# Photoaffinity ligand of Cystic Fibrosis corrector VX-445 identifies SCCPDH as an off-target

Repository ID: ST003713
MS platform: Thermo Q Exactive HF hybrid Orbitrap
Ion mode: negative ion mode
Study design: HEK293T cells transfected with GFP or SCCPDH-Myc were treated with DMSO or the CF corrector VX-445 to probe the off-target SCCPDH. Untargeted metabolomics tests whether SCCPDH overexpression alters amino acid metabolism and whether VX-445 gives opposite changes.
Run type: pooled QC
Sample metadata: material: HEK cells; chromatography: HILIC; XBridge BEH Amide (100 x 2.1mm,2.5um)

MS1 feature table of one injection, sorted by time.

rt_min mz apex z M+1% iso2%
8.42 132.867 5.9e4 - - -
8.42 387.115 5.1e4 - - -
8.42 692.075 2.8e4 - - -
8.42 630.114 2.4e4 - - -
8.43 647.066 5.0e4 - - -
8.45 391.017 4.7e4 - - -
8.46 236.023 1.2e5 1 9 -
8.46 88.040 8.9e4 - - -
8.46 132.867 8.3e4 - - -
8.48 337.055 2.5e4 - - -
8.53 229.067 3.1e4 1 20 -
8.55 421.006 1.4e5 1 12 -
8.56 444.033 7.4e4 - - -
8.56 595.950 3.2e4 - - -
8.58 378.013 4.9e4 - - -
8.58 693.927 3.6e4 - - -
8.58 268.983 3.6e4 - - -
8.59 132.867 1.4e5 - - -
8.59 96.960 4.5e4 - - -
8.59 475.989 1.3e5 - - -
8.59 280.036 1.0e5 1 7 -
8.59 96.966 5.7e4 - - -
8.59 196.894 5.7e4 - - -
8.59 706.815 4.3e4 - - -
8.61 314.906 1.7e5 - - -
8.61 216.928 1.1e5 - - -
8.61 573.967 1.1e5 1 8 -
8.61 671.945 5.8e4 - - -
8.61 196.950 4.9e4 - - -
8.61 791.904 3.9e4 - - -
8.61 769.923 3.7e4 - - -
8.61 80.963 3.0e4 - - -
8.62 158.925 2.1e5 - - -
8.62 488.877 1.5e5 - - -
8.62 542.797 4.0e4 - - -
8.63 128.035 9.7e4 - - -
8.63 608.838 6.5e4 - - -
8.63 259.022 6.4e4 - - -
8.63 586.855 5.3e4 - - -
8.63 356.999 4.3e4 - - -
8.63 406.076 2.6e4 - - -
8.63 867.899 2.5e4 - - -
8.63 624.803 2.4e4 - - -
8.63 512.823 2.4e4 - - -
8.64 510.860 1.2e5 - - -
8.64 266.968 2.4e4 - - -
8.66 320.062 7.8e4 - - -
8.68 133.013 1.6e5 - - -
8.68 445.017 1.0e5 1 15 -
8.68 444.820 7.6e4 - - -
8.68 630.820 3.7e4 - - -
8.68 198.917 3.3e4 - - -
8.68 542.993 2.9e4 - - -
8.68 392.168 2.4e4 - - -
8.70 532.843 5.2e4 - - -
8.70 564.779 2.9e4 - - -
8.70 132.867 1.4e5 - - -
8.70 90.010 5.8e4 - - -
8.73 313.044 1.9e5 - - -
8.73 411.021 1.0e5 1 10 -
8.73 434.865 4.0e4 - - -
8.73 152.002 3.7e4 - - -
8.74 133.013 2.0e5 - - -
8.76 275.089 6.9e4 1 11 -
8.77 164.956 5.8e4 - - -
8.78 326.989 9.6e4 1 6 -
8.80 132.867 1.6e5 - - -
8.80 211.001 4.6e4 - - -
8.80 219.062 5.8e4 - - -
8.82 91.030 3.0e4 - - -
8.84 318.077 3.0e4 - - -
8.84 289.982 4.6e4 - - -
8.84 343.915 3.8e4 - - -
8.85 441.892 2.5e4 - - -
8.88 246.073 7.4e4 1 9 -
8.89 187.941 3.2e4 - - -
8.90 426.012 4.9e4 - - -
8.92 321.130 1.1e5 1 16 -
8.92 419.108 4.6e4 1 14 -
8.94 174.040 6.8e4 - - -
8.94 253.050 3.8e4 - - -
8.95 273.038 7.0e4 - - -
8.95 187.119 2.7e4 - - -
8.97 191.067 2.4e4 - - -
8.99 132.867 1.6e5 - - -
8.99 398.026 8.3e4 1 15 -
9.01 106.041 4.4e4 - - -
9.08 131.082 7.1e4 - - -
9.11 155.065 8.3e4 - - -
9.11 274.021 2.8e4 - - -
9.12 252.039 6.4e4 1 9 -
9.12 93.046 4.0e4 - - -
9.12 267.072 2.8e4 - - -
9.14 467.035 3.6e4 - - -
9.14 489.018 2.9e4 - - -
9.14 210.028 7.1e4 - - -
9.14 271.081 3.4e4 - - -
9.14 391.040 3.1e4 - - -
9.15 241.092 2.6e4 - - -
9.15 293.063 2.5e4 - - -
9.16 229.046 6.1e4 - - -
9.18 247.057 1.8e5 1 10 -
9.18 280.104 3.7e4 - - -
9.18 378.081 2.6e4 - - -
9.19 450.173 7.8e4 - - -
9.21 231.027 5.8e4 - - -
9.22 133.013 1.7e5 - - -
9.24 357.000 9.6e4 - - -
9.24 274.105 2.4e4 - - -
9.26 241.012 1.4e5 1 9 -
9.26 420.022 5.2e4 - - -
9.26 338.989 3.3e4 - - -
9.27 278.994 2.5e4 - - -
9.28 460.028 6.1e4 - - -
9.31 422.088 1.1e5 1 15 -
9.33 378.982 2.9e4 - - -
9.34 132.867 1.3e5 - - -
9.34 213.085 3.9e4 - - -
9.34 135.029 3.1e4 - - -
9.35 336.888 3.8e4 - - -
9.35 84.009 2.7e4 - - -
9.35 107.025 5.3e4 - - -
9.37 115.003 3.5e4 - - -
9.37 91.030 2.9e4 - - -
9.38 171.006 1.6e5 1 5 -
9.38 336.051 3.3e4 - - -
9.38 370.031 2.7e4 - - -
9.39 225.099 4.8e4 - - -
9.39 489.990 2.6e4 - - -
9.40 132.867 1.4e5 - - -
9.40 392.013 3.7e4 - - -
9.40 294.036 2.7e4 - - -
9.41 132.867 1.5e5 - - -
9.43 131.082 6.0e4 - - -
9.43 371.015 5.1e4 - - -
9.44 392.998 2.4e4 - - -
9.47 476.959 2.4e4 - - -
9.48 334.126 4.0e4 1 17 -
9.54 132.867 1.6e5 - - -
9.57 408.163 2.9e4 1 18 -
9.58 549.168 5.0e4 - - -
9.58 434.865 2.7e4 - - -
9.62 784.152 4.5e4 1 36 -
9.63 132.867 1.6e5 - - -
9.63 136.862 5.2e4 - - -
9.63 348.001 1.6e5 - - -
9.65 134.864 1.2e5 - - -
9.65 289.033 1.5e5 1 10 -
9.66 387.010 3.5e4 - - -
9.75 133.013 1.2e5 - - -
9.75 134.046 1.1e5 - - -
9.75 343.092 5.9e4 1 12 -
9.75 382.551 2.5e4 - - -
9.77 134.046 1.3e5 1 7 -
9.79 394.059 2.5e4 - - -
9.82 319.044 3.5e4 - - -
9.83 347.004 6.2e4 1 11 40
9.83 391.148 2.6e4 - - -
9.87 276.128 2.9e4 - - -
9.88 373.102 4.3e4 1 13 -
9.93 261.109 1.1e5 1 11 -
9.93 449.153 6.2e4 1 19 -
9.94 782.063 4.5e4 - - -
9.94 192.928 4.2e4 - - -
9.94 858.058 3.2e4 - - -
9.96 73.569 9.1e4 - - -
9.96 662.605 5.9e4 - - -
9.96 146.923 4.5e4 - - -
9.96 993.659 3.9e4 2 77 -
9.97 112.936 1.1e5 - - -
9.97 711.092 5.4e4 2 52 -
9.97 475.091 3.0e4 - - -
9.97 730.091 5.8e4 - - -
9.99 133.013 1.0e5 - - -
9.99 193.926 7.0e4 - - -
9.99 111.008 2.8e4 - - -
10.00 267.010 2.6e4 - - -
10.01 149.936 7.4e4 - - -
10.01 290.968 3.1e4 - - -
10.02 884.172 9.4e4 1 40 17
10.03 147.920 2.8e4 - - -
10.03 320.985 2.4e4 - - -
10.03 133.013 1.3e5 1 5 -
10.03 443.128 5.0e4 1 17 -
10.05 320.040 2.7e4 - - -
10.05 222.058 3.2e4 - - -
10.05 223.056 1.9e5 - - -
10.05 111.008 4.4e4 - - -
10.05 481.090 4.2e4 1 17 -
10.06 134.027 4.4e4 - - -
10.06 323.983 2.4e4 - - -
10.06 90.010 6.4e4 - - -
10.06 465.110 3.0e4 - - -
10.07 243.042 8.9e4 - - -
10.07 106.041 8.0e4 - - -
10.07 341.019 5.3e4 - - -
10.07 192.023 3.8e4 - - -
10.07 438.997 2.9e4 - - -
10.07 453.019 2.4e4 - - -
10.08 134.046 7.3e4 - - -
10.21 133.014 6.4e4 - - -
10.21 533.106 6.5e4 - - -
10.21 216.928 4.7e4 - - -
10.22 132.867 1.5e5 - - -
10.23 314.906 3.3e4 - - -
10.23 136.862 4.0e4 - - -
10.23 338.067 5.4e4 1 15 -
10.24 134.864 1.1e5 - - -
10.26 164.956 3.6e4 - - -
10.26 445.053 3.1e4 1 15 -
10.27 96.960 9.0e4 - - -
10.28 558.065 1.0e5 1 21 5
10.32 89.024 1.9e5 - - -
10.32 307.907 4.1e4 - - -
10.32 126.880 2.5e4 - - -
10.33 134.046 7.0e4 - - -
10.33 392.906 3.4e4 - - -
10.33 340.946 3.2e4 - - -
10.33 322.941 2.6e4 - - -
10.33 418.889 2.4e4 - - -
10.34 289.949 1.5e5 1 25 25
10.34 262.930 8.6e4 1 27 62
10.34 226.966 5.5e4 - - -
10.34 615.902 2.4e4 - - -
10.35 500.920 1.2e5 - - -
10.35 502.918 1.0e5 1 47 21
10.35 304.909 7.9e4 1 21 38
10.35 158.971 7.3e4 - - -
10.35 501.921 7.2e4 - - -
10.35 276.954 7.2e4 - - -
10.35 235.926 5.9e4 - - -
10.35 288.937 5.7e4 1 19 26
10.35 175.968 5.3e4 - - -
10.35 246.960 4.0e4 - - -
10.35 614.901 3.4e4 - - -
10.35 616.900 2.7e4 - - -
10.36 387.941 1.8e5 - - -
10.36 388.937 1.7e5 1 35 17
10.36 210.949 1.5e5 1 13 17
10.36 278.925 8.4e4 1 25 30
10.36 158.970 8.3e4 - - -
10.36 148.949 6.5e4 - - -
10.36 742.802 3.4e4 2 89 -
10.37 405.496 2.9e4 - - -
10.37 164.944 1.3e5 - - -
10.37 86.994 7.2e4 - - -
10.37 102.988 6.3e4 - - -
10.37 120.954 4.2e4 - - -
10.37 394.012 3.8e4 - - -
10.38 192.939 4.9e4 - - -
10.38 371.508 4.6e4 - - -
10.38 244.964 3.5e4 - - -
10.39 788.031 8.4e4 - - -
10.39 404.496 6.2e4 2 61 -
10.39 427.499 4.0e4 2 52 -
10.39 790.031 3.9e4 - - -
10.39 677.530 3.4e4 2 55 -
10.39 487.469 3.0e4 2 71 -
10.39 397.490 2.8e4 - - -
10.39 393.896 2.5e4 - - -
10.40 617.060 1.9e5 2 48 -
10.40 115.989 1.5e5 - - -
10.40 393.511 8.9e4 1 31 -
10.40 370.508 8.8e4 2 62 -
10.40 396.490 6.6e4 2 53 -
10.40 726.015 6.5e4 1 37 -
10.40 70.999 4.8e4 - - -
10.40 651.047 4.3e4 2 52 -
10.40 430.477 4.0e4 2 73 -
10.40 151.520 3.2e4 - - -
10.40 262.912 3.1e4 - - -
10.40 362.507 3.1e4 - - -
10.40 422.473 2.8e4 - - -
10.40 173.926 2.6e4 - - -
10.41 116.985 1.7e5 - - -
10.41 136.939 8.2e4 - - -
10.41 120.944 7.5e4 - - -
10.41 262.902 5.9e4 - - -
10.41 666.045 4.2e4 2 65 -
10.41 508.874 2.7e4 - - -
10.41 488.469 2.4e4 - - -
10.42 158.986 9.1e4 - - -
10.42 704.044 5.7e4 - - -
10.42 789.033 5.1e4 - - -
10.42 330.877 3.3e4 - - -
10.42 159.474 2.9e4 - - -
10.42 194.927 7.0e4 - - -
10.42 98.964 5.2e4 - - -
10.42 392.895 4.8e4 - - -
10.42 180.973 3.3e4 - - -
10.42 158.484 3.1e4 - - -
10.42 431.477 2.5e4 - - -
10.42 162.980 2.5e4 - - -
10.42 677.029 2.4e4 - - -
10.42 97.959 4.4e4 - - -
10.43 158.972 7.7e4 - - -
10.43 506.877 2.4e4 - - -
10.45 116.928 4.2e4 - - -
10.45 349.054 3.4e4 - - -
10.47 248.078 3.7e4 - - -
10.47 202.072 2.8e4 - - -
10.49 89.024 1.9e5 - - -
10.55 89.024 1.8e5 - - -
10.55 112.985 1.9e5 - - -
10.57 89.024 1.9e5 - - -
10.61 112.985 2.0e5 - - -
10.61 89.024 1.9e5 - - -
10.61 134.047 5.8e4 1 6 -
10.62 91.030 2.4e4 - - -
10.63 132.867 1.7e5 - - -
10.66 112.985 2.0e5 - - -
10.66 121.040 2.9e4 - - -
10.67 112.985 2.0e5 - - -
10.68 91.030 2.8e4 - - -
10.70 90.010 5.3e4 - - -
10.72 90.010 5.0e4 - - -
10.73 111.008 2.9e4 - - -
10.74 89.024 2.1e5 - - -
10.74 134.046 5.6e4 - - -
10.75 587.032 5.1e4 1 23 10
10.75 425.081 9.0e4 - - -
10.76 107.025 4.5e4 - - -
10.77 96.960 1.5e5 - - -
10.77 685.008 3.5e4 - - -
10.77 350.103 3.1e4 - - -
10.78 158.978 2.0e5 - - -
10.78 104.025 4.1e4 - - -
10.79 231.932 5.4e4 - - -
10.80 111.008 2.6e4 - - -
10.82 90.010 5.3e4 - - -
10.83 96.960 1.1e5 - - -
10.86 536.069 3.6e4 - - -
10.87 91.030 2.8e4 - - -
10.88 96.960 1.0e5 - - -
10.88 216.928 3.4e4 - - -
10.88 176.935 3.1e4 - - -
10.90 89.024 2.0e5 - - -
10.91 96.960 9.0e4 - - -
10.91 164.956 3.3e4 - - -
10.91 353.005 7.0e4 1 8 -
10.91 134.046 5.3e4 - - -
10.92 588.076 1.6e5 1 17 5
10.94 133.013 3.3e4 - - -
10.94 194.946 5.7e4 - - -
10.95 195.051 3.5e4 - - -
10.95 111.008 3.8e4 - - -
10.96 613.143 6.9e4 - - -
10.96 90.010 5.3e4 - - -
10.96 709.123 3.2e4 1 29 -
10.96 192.023 3.3e4 1 21 -
10.97 633.128 3.8e4 - - -
10.99 134.046 5.3e4 - - -
11.00 89.024 2.0e5 - - -
11.00 91.030 2.6e4 - - -
11.01 111.008 3.5e4 - - -
11.02 402.995 8.4e4 - - -
11.04 89.024 2.0e5 - - -
11.06 91.030 2.6e4 - - -
11.06 132.867 1.2e5 - - -
11.09 118.965 6.9e4 - - -
11.09 91.030 2.5e4 - - -
11.12 310.880 7.8e4 - - -
11.12 90.010 5.3e4 - - -
11.12 208.917 4.8e4 - - -
11.13 564.830 5.4e4 1 15 -
11.13 226.927 1.0e5 - - -
11.13 176.952 3.7e4 - - -
11.13 632.818 2.4e4 - - -
11.14 118.965 9.0e4 - - -
11.14 134.046 5.7e4 - - -
11.14 107.025 4.7e4 - - -
11.14 320.886 3.6e4 - - -
11.14 570.796 2.8e4 - - -
11.14 288.937 2.6e4 - - -
11.14 130.965 2.4e4 - - -
11.14 112.985 1.9e5 - - -
11.14 178.948 1.2e5 - - -
11.14 440.838 4.9e4 - - -
11.14 206.972 2.6e4 - - -
11.15 434.872 1.2e5 - - -
11.15 164.927 5.0e4 - - -
11.15 502.860 3.9e4 - - -
11.15 107.025 4.5e4 - - -
11.16 175.959 1.8e5 - - -
11.16 176.960 6.5e4 - - -
11.16 90.010 5.7e4 - - -
11.16 91.030 2.9e4 - - -
11.17 106.041 4.9e4 - - -
11.17 242.943 4.1e4 - - -
11.17 174.963 3.2e4 - - -
11.18 134.046 5.6e4 - - -
11.18 372.902 4.9e4 - - -
11.20 78.959 1.8e5 - - -
11.20 378.868 3.0e4 - - -
11.20 89.024 2.1e5 - - -
11.20 90.010 5.4e4 - - -
11.21 112.985 1.9e5 - - -
11.21 107.024 4.3e4 - - -
11.23 91.030 2.7e4 - - -
11.24 89.024 1.8e5 - - -
